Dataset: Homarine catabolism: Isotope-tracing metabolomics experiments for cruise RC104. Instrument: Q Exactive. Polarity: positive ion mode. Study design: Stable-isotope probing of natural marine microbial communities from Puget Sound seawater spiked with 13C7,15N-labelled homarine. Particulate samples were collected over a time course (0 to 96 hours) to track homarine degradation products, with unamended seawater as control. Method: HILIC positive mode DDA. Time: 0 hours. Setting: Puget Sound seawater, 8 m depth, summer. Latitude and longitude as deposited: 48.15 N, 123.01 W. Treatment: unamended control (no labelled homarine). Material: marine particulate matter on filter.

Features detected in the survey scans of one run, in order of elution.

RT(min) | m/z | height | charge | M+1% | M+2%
11.60 | 63.0641 | 7.4e3 | - | - | -
11.60 | 96.0448 | 6.8e3 | - | - | -
11.62 | 195.0684 | 3.7e4 | - | - | -
11.62 | 282.1180 | 3.1e4 | - | - | -
11.62 | 106.0378 | 9.0e3 | - | - | -
11.62 | 224.9872 | 8.3e3 | - | - | -
11.62 | 498.9146 | 8.1e3 | - | - | -
11.62 | 139.0501 | 7.7e3 | - | - | -
11.62 | 170.0269 | 7.6e3 | - | - | -
11.62 | 159.0076 | 7.2e3 | - | - | -
11.62 | 99.9877 | 5.9e3 | - | - | -
11.65 | 183.1603 | 2.4e4 | - | - | -
11.65 | 275.0710 | 1.1e4 | - | - | -
11.65 | 394.0064 | 6.9e3 | - | - | -
11.65 | 88.0220 | 6.7e3 | - | - | -
11.65 | 144.0654 | 6.7e3 | - | - | -
11.65 | 346.9875 | 5.9e3 | - | - | -
11.67 | 226.0212 | 2.9e4 | - | - | -
11.67 | 110.0273 | 1.7e4 | - | - | -
11.67 | 234.1334 | 8.4e3 | - | - | -
11.67 | 269.9737 | 8.2e3 | - | - | -
11.67 | 499.9511 | 7.5e3 | - | - | -
11.67 | 275.1234 | 7.4e3 | - | - | -
11.67 | 83.0380 | 7.3e3 | - | - | -
11.67 | 240.1420 | 6.8e3 | - | - | -
11.67 | 164.6117 | 6.2e3 | - | - | -
11.67 | 671.8642 | 6.1e3 | - | - | -
11.69 | 396.9697 | 3.5e4 | - | - | -
11.69 | 227.0180 | 3.1e4 | - | - | -
11.69 | 438.9973 | 1.5e4 | - | - | -
11.69 | 334.1260 | 1.2e4 | - | - | -
11.69 | 524.8962 | 8.2e3 | - | - | -
11.69 | 199.1691 | 8.1e3 | - | - | -
11.69 | 544.9374 | 7.8e3 | - | - | -
11.69 | 497.9176 | 7.0e3 | - | - | -
11.72 | 158.9860 | 1.8e4 | - | - | -
11.72 | 101.0713 | 1.8e4 | - | - | -
11.72 | 308.9900 | 1.3e4 | - | - | -
11.72 | 502.9141 | 1.1e4 | - | - | -
11.72 | 222.9523 | 8.9e3 | - | - | -
11.72 | 286.1129 | 8.2e3 | - | - | -
11.72 | 353.9806 | 6.4e3 | - | - | -
11.74 | 240.0218 | 4.3e4 | - | - | -
11.74 | 95.0495 | 3.3e4 | - | - | -
11.74 | 238.9878 | 3.1e4 | - | - | -
11.74 | 156.9825 | 1.6e4 | - | - | -
11.74 | 216.1228 | 1.2e4 | - | - | -
11.74 | 210.0722 | 1.1e4 | - | - | -
11.74 | 140.0470 | 1.0e4 | - | - | -
11.74 | 212.9381 | 9.1e3 | - | - | -
11.74 | 368.9574 | 7.0e3 | - | - | -
11.74 | 95.0859 | 7.0e3 | - | - | -
11.74 | 109.0763 | 6.8e3 | - | - | -
11.74 | 145.9853 | 6.7e3 | - | - | -
11.74 | 114.0551 | 6.5e3 | - | - | -
11.74 | 153.0505 | 6.2e3 | - | - | -
11.77 | 647.8831 | 9.2e3 | - | - | -
11.77 | 454.9600 | 7.6e3 | - | - | -
11.77 | 181.9941 | 7.5e3 | - | - | -
11.77 | 160.0226 | 7.5e3 | - | - | -
11.77 | 226.1799 | 7.0e3 | - | - | -
11.77 | 304.9364 | 6.2e3 | - | - | -
11.79 | 171.0762 | 1.3e4 | - | - | -
11.79 | 320.1090 | 1.2e4 | - | - | -
11.79 | 280.9985 | 8.9e3 | - | - | -
11.79 | 354.9772 | 8.5e3 | - | - | -
11.79 | 558.9170 | 7.5e3 | - | - | -
11.79 | 162.9289 | 7.1e3 | - | - | -
11.79 | 121.9731 | 6.9e3 | - | - | -
11.79 | 359.1382 | 6.8e3 | - | - | -
11.79 | 133.0971 | 6.4e3 | - | - | -
11.79 | 336.3255 | 6.2e3 | - | - | -
11.81 | 218.1385 | 8.8e3 | - | - | -
11.81 | 280.0018 | 7.8e3 | - | - | -
11.84 | 163.0327 | 4.0e4 | - | - | -
11.84 | 140.0667 | 1.8e4 | - | - | -
11.84 | 374.9618 | 7.9e3 | - | - | -
11.84 | 415.9810 | 7.7e3 | - | - | -
11.84 | 315.9987 | 7.6e3 | - | - | -
11.84 | 161.9988 | 7.1e3 | - | - | -
11.84 | 195.1227 | 6.1e3 | - | - | -
11.84 | 81.5211 | 5.9e3 | - | - | -
11.86 | 131.0532 | 2.1e4 | - | - | -
11.86 | 491.2231 | 1.6e4 | - | - | -
11.86 | 122.6880 | 1.2e4 | - | - | -
11.86 | 123.3940 | 1.2e4 | - | - | -
11.86 | 166.0733 | 9.7e3 | - | - | -
11.86 | 309.9534 | 8.2e3 | - | - | -
11.86 | 295.9778 | 7.5e3 | - | - | -
11.86 | 220.9898 | 7.4e3 | - | - | -
11.86 | 304.9594 | 7.0e3 | - | - | -
11.86 | 215.1454 | 6.8e3 | - | - | -
11.86 | 170.0268 | 6.6e3 | - | - | -
11.86 | 159.0076 | 6.6e3 | - | - | -
11.86 | 648.8841 | 6.4e3 | - | - | -
11.86 | 253.9610 | 6.3e3 | - | - | -
11.88 | 178.0708 | 1.3e4 | - | - | -
11.88 | 83.5364 | 8.5e3 | - | - | -
11.88 | 254.9986 | 8.2e3 | - | - | -
11.91 | 198.0091 | 3.0e4 | - | - | -
11.91 | 308.9568 | 8.4e3 | - | - | -
11.91 | 268.9769 | 8.1e3 | - | - | -
11.91 | 220.9194 | 7.7e3 | - | - | -
11.91 | 254.9654 | 6.4e3 | - | - | -
11.93 | 418.9513 | 1.1e4 | - | - | -
11.93 | 123.0150 | 8.7e3 | - | - | -
11.93 | 416.9775 | 8.4e3 | - | - | -
11.93 | 140.0817 | 7.4e3 | - | - | -
11.95 | 201.0388 | 2.8e4 | - | - | -
11.95 | 319.1130 | 2.7e4 | - | - | -
11.95 | 279.0009 | 1.5e4 | - | - | -
11.95 | 229.1989 | 6.9e3 | - | - | -
11.95 | 112.0759 | 6.3e3 | - | - | -
11.98 | 266.1231 | 1.6e4 | - | - | -
11.98 | 196.0567 | 7.4e3 | - | - | -
11.98 | 175.1075 | 6.5e3 | - | - | -
12.00 | 140.0041 | 3.9e4 | - | - | -
12.00 | 160.0123 | 1.1e4 | - | - | -
12.00 | 384.4023 | 7.1e3 | - | - | -
12.03 | 88.0398 | 3.9e4 | - | - | -
12.03 | 501.9133 | 2.1e4 | - | - | -
12.03 | 142.0480 | 1.4e4 | - | - | -
12.03 | 219.0472 | 9.3e3 | - | - | -
12.03 | 123.0655 | 8.4e3 | - | - | -
12.03 | 141.1385 | 7.3e3 | - | - | -
12.03 | 115.0948 | 6.9e3 | - | - | -
12.05 | 95.0495 | 3.1e4 | - | - | -
12.05 | 124.0038 | 2.5e4 | - | - | -
12.05 | 523.8954 | 1.6e4 | - | - | -
12.05 | 236.9530 | 1.3e4 | - | - | -
12.05 | 261.9458 | 9.3e3 | - | - | -
12.05 | 109.1014 | 8.9e3 | - | - | -
12.05 | 139.9878 | 7.8e3 | - | - | -
12.05 | 181.9942 | 7.3e3 | - | - | -
12.05 | 180.9974 | 6.0e3 | - | - | -
12.08 | 352.9798 | 1.9e4 | - | - | -
12.08 | 190.0709 | 1.1e4 | - | - | -
12.08 | 69.0342 | 7.9e3 | - | - | -
12.08 | 649.8814 | 7.7e3 | - | - | -
12.08 | 497.9178 | 6.9e3 | - | - | -
12.10 | 106.0528 | 1.3e4 | - | - | -
12.10 | 289.9580 | 9.1e3 | - | - | -
12.10 | 87.0558 | 8.6e3 | - | - | -
12.10 | 390.9391 | 8.4e3 | - | - | -
12.10 | 394.0065 | 7.9e3 | - | - | -
12.10 | 247.1286 | 7.3e3 | - | - | -
12.10 | 172.0966 | 6.7e3 | - | - | -
12.10 | 512.8948 | 5.9e3 | - | - | -
12.12 | 143.0550 | 2.0e4 | - | - | -
12.12 | 503.9107 | 1.0e4 | - | - | -
12.12 | 126.0349 | 9.6e3 | - | - | -
12.12 | 309.9535 | 8.5e3 | - | - | -
12.12 | 374.9617 | 7.8e3 | - | - | -
12.12 | 183.0322 | 6.8e3 | - | - | -
12.15 | 105.0743 | 3.4e4 | - | - | -
12.15 | 304.2478 | 8.2e3 | - | - | -
12.15 | 669.8651 | 7.5e3 | - | - | -
12.15 | 245.9683 | 7.4e3 | - | - | -
12.15 | 137.0559 | 6.7e3 | - | - | -
12.17 | 198.0091 | 2.5e4 | - | - | -
12.17 | 348.0699 | 2.1e4 | - | - | -
12.17 | 138.0273 | 2.0e4 | - | - | -
12.17 | 95.5459 | 1.7e4 | - | - | -
12.17 | 365.1050 | 1.0e4 | - | - | -
12.17 | 304.9927 | 9.9e3 | - | - | -
12.17 | 454.9602 | 6.8e3 | - | - | -
12.20 | 397.9706 | 1.6e4 | - | - | -
12.20 | 542.9398 | 1.4e4 | - | - | -
12.20 | 99.0407 | 1.1e4 | - | - | -
12.20 | 315.0032 | 6.3e3 | - | - | -
12.22 | 103.0869 | 1.1e4 | - | - | -
12.22 | 274.0683 | 8.6e3 | - | - | -
12.22 | 525.8927 | 8.2e3 | - | - | -
12.22 | 88.0220 | 7.4e3 | - | - | -
12.22 | 116.1265 | 7.2e3 | - | - | -
12.22 | 117.1023 | 7.2e3 | - | - | -
12.22 | 434.9291 | 6.9e3 | - | - | -
12.22 | 63.0641 | 6.7e3 | - | - | -
12.22 | 186.0358 | 6.7e3 | - | - | -
12.22 | 217.1068 | 6.6e3 | - | - | -
12.22 | 308.9568 | 6.4e3 | - | - | -
12.24 | 270.1479 | 7.9e3 | - | - | -
12.24 | 142.0037 | 6.7e3 | - | - | -
12.24 | 498.9144 | 6.6e3 | - | - | -
12.24 | 184.0373 | 6.3e3 | - | - | -
12.29 | 180.0616 | 3.8e4 | - | - | -
12.29 | 212.0570 | 1.1e4 | - | - | -
12.29 | 120.0809 | 7.4e3 | - | - | -
12.32 | 95.0495 | 3.1e4 | - | - | -
12.32 | 291.0284 | 2.3e4 | - | - | -
12.32 | 229.0667 | 1.9e4 | - | - | -
12.32 | 317.0825 | 1.7e4 | - | - | -
12.32 | 206.0773 | 1.2e4 | - | - | -
12.32 | 359.0235 | 1.1e4 | - | - | -
12.32 | 123.3942 | 1.1e4 | - | - | -
12.32 | 123.0152 | 1.0e4 | - | - | -
12.32 | 238.0322 | 9.3e3 | - | - | -
12.32 | 240.1421 | 8.2e3 | - | - | -
12.32 | 83.0176 | 6.9e3 | - | - | -
12.32 | 163.5244 | 6.8e3 | - | - | -
12.32 | 163.0751 | 6.7e3 | - | - | -
12.32 | 120.0326 | 6.6e3 | - | - | -
12.34 | 136.0617 | 3.5e4 | - | - | -
12.34 | 292.0624 | 3.4e4 | 1 | 27 | 33
12.34 | 357.0260 | 2.7e4 | - | - | -
12.34 | 279.0588 | 1.8e4 | - | - | -
12.34 | 336.0522 | 1.8e4 | - | - | -
12.34 | 238.0447 | 8.6e3 | - | - | -
12.34 | 149.0574 | 8.5e3 | - | - | -
12.34 | 188.0667 | 8.3e3 | - | - | -
12.34 | 180.1090 | 8.3e3 | - | - | -
12.34 | 524.9653 | 7.2e3 | - | - | -
12.36 | 73.5323 | 3.7e4 | - | - | -
12.36 | 168.0782 | 2.1e4 | - | - | -
12.36 | 308.0399 | 2.1e4 | - | - | -
12.36 | 118.0613 | 1.5e4 | - | - | -
12.36 | 232.0040 | 1.4e4 | - | - | -
12.36 | 144.0517 | 1.4e4 | - | - | -
12.36 | 235.0355 | 9.6e3 | - | - | -
12.36 | 85.0289 | 8.2e3 | - | - | -
12.36 | 137.0559 | 7.6e3 | - | - | -
12.36 | 101.0349 | 6.9e3 | - | - | -
12.36 | 338.0497 | 5.8e3 | - | - | -
12.38 | 227.0337 | 4.0e4 | - | - | -
12.38 | 238.0521 | 1.1e4 | - | - | -
12.38 | 249.0155 | 1.1e4 | - | - | -
12.38 | 96.0448 | 7.3e3 | - | - | -
12.38 | 325.0039 | 6.8e3 | - | - | -
12.40 | 171.0763 | 1.7e4 | - | - | -
12.40 | 102.5358 | 1.4e4 | - | - | -
12.40 | 268.0601 | 1.2e4 | - | - | -
12.40 | 327.0369 | 9.1e3 | - | - | -
12.40 | 462.9774 | 8.6e3 | - | - | -
12.40 | 176.0745 | 8.6e3 | - | - | -
12.40 | 343.0145 | 7.7e3 | - | - | -
12.40 | 234.0721 | 7.4e3 | - | - | -
12.40 | 341.0508 | 7.0e3 | - | - | -
12.40 | 159.0159 | 6.8e3 | - | - | -
12.40 | 243.2065 | 6.0e3 | - | - | -
12.43 | 142.0478 | 1.2e4 | - | - | -
12.43 | 192.0241 | 8.8e3 | - | - | -
12.43 | 358.0268 | 7.0e3 | - | - | -
12.43 | 179.0636 | 6.8e3 | - | - | -
12.43 | 182.0592 | 6.6e3 | - | - | -
12.43 | 160.0227 | 6.4e3 | - | - | -
12.43 | 82.0531 | 6.0e3 | - | - | -
12.45 | 285.1440 | 9.2e3 | - | - | -
12.45 | 253.0862 | 8.3e3 | - | - | -
12.45 | 103.0586 | 7.0e3 | - | - | -
12.45 | 149.0665 | 6.0e3 | - | - | -
12.48 | 307.0060 | 9.2e3 | - | - | -
12.48 | 131.0339 | 7.0e3 | - | - | -
12.50 | 95.0495 | 3.1e4 | - | - | -
12.50 | 382.0648 | 2.2e4 | - | - | -
12.50 | 336.3256 | 7.5e3 | - | - | -
12.53 | 522.2024 | 2.4e4 | - | - | -
12.53 | 140.0148 | 1.5e4 | - | - | -
12.53 | 246.1558 | 1.2e4 | - | - | -
12.53 | 350.0529 | 1.1e4 | - | - | -
12.53 | 540.9428 | 6.5e3 | - | - | -
12.53 | 133.0971 | 6.0e3 | - | - | -
12.55 | 265.0796 | 3.5e4 | - | - | -
12.55 | 145.0606 | 1.1e4 | - | - | -
12.55 | 261.1432 | 6.8e3 | - | - | -
12.55 | 528.0351 | 6.2e3 | - | - | -
12.57 | 159.0763 | 3.3e4 | - | - | -
12.57 | 341.0383 | 1.0e4 | - | - | -
12.57 | 113.0711 | 9.4e3 | - | - | -
12.57 | 205.1181 | 5.8e3 | - | - | -
12.59 | 167.0613 | 9.7e3 | - | - | -
12.59 | 115.9642 | 7.5e3 | - | - | -
12.59 | 98.0604 | 7.4e3 | - | - | -
12.59 | 363.0201 | 6.7e3 | - | - | -
12.59 | 218.1497 | 6.6e3 | - | - | -
12.59 | 355.3678 | 5.8e3 | - | - | -
12.61 | 219.0973 | 1.2e4 | - | - | -
12.61 | 224.0365 | 1.1e4 | - | - | -
12.61 | 133.0634 | 7.3e3 | - | - | -
12.61 | 164.6118 | 7.2e3 | - | - | -
12.61 | 104.0372 | 7.1e3 | - | - | -
12.64 | 95.0495 | 3.6e4 | - | - | -
12.64 | 144.0654 | 2.0e4 | - | - | -
12.64 | 175.1228 | 1.1e4 | - | - | -
12.64 | 140.0817 | 9.0e3 | - | - | -
12.64 | 124.9998 | 8.9e3 | - | - | -
12.64 | 165.1465 | 8.6e3 | - | - | -
12.64 | 101.0794 | 6.7e3 | - | - | -
12.64 | 275.0906 | 6.4e3 | - | - | -
12.66 | 194.0844 | 4.3e4 | - | - | -
12.66 | 83.5364 | 9.8e3 | - | - | -
12.66 | 106.0379 | 8.9e3 | - | - | -
12.66 | 217.1068 | 8.4e3 | - | - | -
12.66 | 283.9537 | 6.6e3 | - | - | -
12.68 | 257.1527 | 8.8e3 | - | - | -
12.68 | 304.9366 | 7.6e3 | - | - | -
12.68 | 384.4023 | 7.6e3 | - | - | -
12.68 | 329.9638 | 7.3e3 | - | - | -
12.68 | 94.0525 | 6.5e3 | - | - | -
12.68 | 142.0037 | 5.9e3 | - | - | -
12.71 | 167.0430 | 7.1e3 | - | - | -
12.71 | 127.0866 | 7.1e3 | - | - | -
12.73 | 142.0018 | 1.1e4 | - | - | -
12.73 | 120.1020 | 1.1e4 | - | - | -
12.73 | 416.9775 | 7.5e3 | - | - | -
12.73 | 186.0359 | 6.6e3 | - | - | -
12.76 | 360.1495 | 3.8e4 | 1 | 14 | -
12.76 | 123.3941 | 1.0e4 | - | - | -
12.76 | 159.0076 | 9.1e3 | - | - | -
12.76 | 123.0151 | 8.3e3 | - | - | -
12.76 | 663.8601 | 6.5e3 | - | - | -
12.78 | 253.9521 | 9.0e3 | - | - | -
12.78 | 354.9773 | 6.7e3 | - | - | -
12.78 | 74.0329 | 6.5e3 | - | - | -
12.80 | 219.0224 | 8.0e3 | - | - | -
12.83 | 223.9864 | 2.9e4 | - | - | -
12.83 | 86.0969 | 1.5e4 | - | - | -
12.83 | 238.0670 | 9.0e3 | - | - | -
12.83 | 83.0560 | 7.1e3 | - | - | -
12.83 | 146.0923 | 6.3e3 | - | - | -
12.85 | 684.2551 | 1.7e4 | - | - | -
12.85 | 197.0406 | 1.1e4 | - | - | -
12.85 | 83.0381 | 8.7e3 | - | - | -
12.85 | 196.0732 | 7.0e3 | - | - | -
12.85 | 184.0372 | 6.5e3 | - | - | -
12.85 | 345.9154 | 5.8e3 | - | - | -
12.88 | 186.0775 | 1.3e4 | - | - | -
12.88 | 206.0551 | 1.2e4 | - | - | -
12.88 | 225.9839 | 1.1e4 | - | - | -
12.88 | 201.0344 | 1.0e4 | - | - | -
12.88 | 83.0656 | 8.5e3 | - | - | -
12.88 | 229.1989 | 7.2e3 | - | - | -
12.88 | 229.9496 | 6.6e3 | - | - | -
12.88 | 177.0507 | 6.3e3 | - | - | -
12.88 | 138.9687 | 6.2e3 | - | - | -
12.90 | 95.0494 | 3.7e4 | - | - | -
12.90 | 164.0800 | 1.5e4 | - | - | -
12.90 | 186.1851 | 1.1e4 | - | - | -
12.90 | 88.0398 | 1.0e4 | - | - | -
12.90 | 544.9375 | 7.7e3 | - | - | -
12.90 | 123.0656 | 7.5e3 | - | - | -
12.90 | 492.3233 | 6.6e3 | - | - | -
12.92 | 123.0490 | 3.1e4 | - | - | -
12.92 | 307.9560 | 1.7e4 | - | - | -
12.92 | 439.1291 | 1.0e4 | - | - | -
12.92 | 81.5211 | 8.9e3 | - | - | -
12.92 | 355.3679 | 7.9e3 | - | - | -
12.92 | 439.1418 | 7.9e3 | - | - | -
12.92 | 181.9942 | 7.9e3 | - | - | -
12.92 | 236.1126 | 7.2e3 | - | - | -
12.92 | 243.2064 | 7.2e3 | - | - | -
12.95 | 198.0091 | 2.7e4 | - | - | -
12.95 | 417.1597 | 9.7e3 | - | - | -
12.95 | 183.0348 | 9.3e3 | - | - | -
12.95 | 462.2174 | 8.8e3 | - | - | -
12.95 | 223.0561 | 7.4e3 | - | - | -
12.95 | 226.1799 | 7.1e3 | - | - | -
12.95 | 221.9866 | 7.0e3 | - | - | -
12.97 | 846.3069 | 1.0e4 | - | - | -
12.97 | 141.1385 | 6.8e3 | - | - | -
12.97 | 178.0824 | 6.6e3 | - | - | -
12.99 | 140.0106 | 1.1e4 | - | - | -
12.99 | 435.1898 | 9.1e3 | - | - | -
12.99 | 261.1430 | 7.4e3 | - | - | -
12.99 | 242.9955 | 7.0e3 | - | - | -
12.99 | 130.1339 | 7.0e3 | - | - | -
12.99 | 160.0227 | 6.6e3 | - | - | -
12.99 | 236.0167 | 5.9e3 | - | - | -
13.02 | 123.0156 | 8.0e3 | - | - | -
13.02 | 275.0908 | 7.3e3 | - | - | -
13.02 | 141.0399 | 6.7e3 | - | - | -
13.02 | 164.0336 | 6.5e3 | - | - | -
13.04 | 198.0092 | 2.8e4 | - | - | -
13.04 | 168.0290 | 8.4e3 | - | - | -
13.04 | 159.0155 | 8.0e3 | - | - | -
13.04 | 165.0508 | 7.4e3 | - | - | -
13.04 | 88.1125 | 6.8e3 | - | - | -
13.04 | 283.9537 | 5.8e3 | - | - | -
13.06 | 173.0209 | 2.6e4 | - | - | -
13.06 | 325.0428 | 1.1e4 | - | - | -
13.06 | 134.0964 | 9.4e3 | - | - | -
13.06 | 142.1226 | 8.7e3 | - | - | -
13.06 | 415.9810 | 8.2e3 | - | - | -
13.06 | 123.0655 | 8.0e3 | - | - | -
13.06 | 86.0799 | 7.6e3 | - | - | -
13.06 | 163.0752 | 7.3e3 | - | - | -
13.06 | 315.0034 | 6.7e3 | - | - | -
13.06 | 74.0330 | 6.2e3 | - | - | -
13.06 | 208.1695 | 6.1e3 | - | - | -
13.06 | 253.9611 | 6.1e3 | - | - | -
13.06 | 101.0280 | 6.0e3 | - | - | -
13.09 | 102.0222 | 4.1e4 | - | - | -
13.09 | 98.9845 | 3.8e4 | - | - | -
13.09 | 170.0116 | 3.3e4 | - | - | -
13.09 | 76.0763 | 1.6e4 | - | - | -
13.09 | 274.0339 | 7.1e3 | - | - | -
13.09 | 558.9173 | 7.1e3 | - | - | -
13.09 | 230.2476 | 6.6e3 | - | - | -
13.11 | 95.0495 | 3.6e4 | - | - | -
13.11 | 182.0338 | 1.4e4 | - | - | -
13.11 | 123.3942 | 1.1e4 | - | - | -
